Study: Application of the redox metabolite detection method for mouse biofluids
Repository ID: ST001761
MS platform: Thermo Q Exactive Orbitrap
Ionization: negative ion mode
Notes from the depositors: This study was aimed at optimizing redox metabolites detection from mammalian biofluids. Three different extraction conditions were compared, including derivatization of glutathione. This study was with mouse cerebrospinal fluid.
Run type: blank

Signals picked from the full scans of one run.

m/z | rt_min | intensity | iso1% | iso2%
476.266 | 1.50 | 5.3e4 | - | -
358.134 | 1.50 | 3.9e4 | - | -
293.154 | 1.50 | 3.7e4 | - | -
255.255 | 1.50 | 3.3e4 | - | -
253.221 | 1.52 | 4.1e5 | - | -
152.074 | 1.52 | 3.9e5 | - | -
325.188 | 1.52 | 3.5e5 | - | -
129.094 | 1.52 | 3.2e5 | - | -
241.221 | 1.52 | 2.7e5 | 17 | -
397.205 | 1.52 | 2.5e5 | 21 | -
129.057 | 1.52 | 2.1e5 | - | -
157.089 | 1.52 | 2.0e5 | - | -
166.048 | 1.52 | 1.9e5 | - | -
239.128 | 1.52 | 1.3e5 | - | -
237.102 | 1.52 | 1.3e5 | - | -
304.172 | 1.52 | 1.3e5 | - | -
344.156 | 1.52 | 1.0e5 | 23 | -
328.022 | 1.52 | 9.6e4 | - | -
338.055 | 1.52 | 8.6e4 | - | -
259.109 | 1.52 | 8.3e4 | - | -
316.895 | 1.52 | 7.9e4 | - | -
237.089 | 1.52 | 6.7e4 | - | -
275.096 | 1.52 | 5.3e4 | - | -
127.042 | 1.52 | 5.2e4 | - | -
269.107 | 1.52 | 5.1e4 | - | -
251.169 | 1.52 | 5.1e4 | - | -
298.134 | 1.52 | 4.5e4 | - | -
459.333 | 1.52 | 4.5e4 | - | -
367.365 | 1.52 | 4.4e4 | - | -
309.149 | 1.52 | 4.4e4 | - | -
221.122 | 1.52 | 4.4e4 | - | -
255.138 | 1.52 | 4.3e4 | - | -
243.091 | 1.52 | 4.3e4 | - | -
238.159 | 1.52 | 4.1e4 | - | -
149.012 | 1.52 | 4.0e4 | - | -
383.188 | 1.52 | 3.7e4 | - | -
351.197 | 1.52 | 3.5e4 | - | -
306.186 | 1.52 | 3.1e4 | - | -
299.103 | 1.52 | 2.9e4 | - | -
286.133 | 1.52 | 2.9e4 | - | -
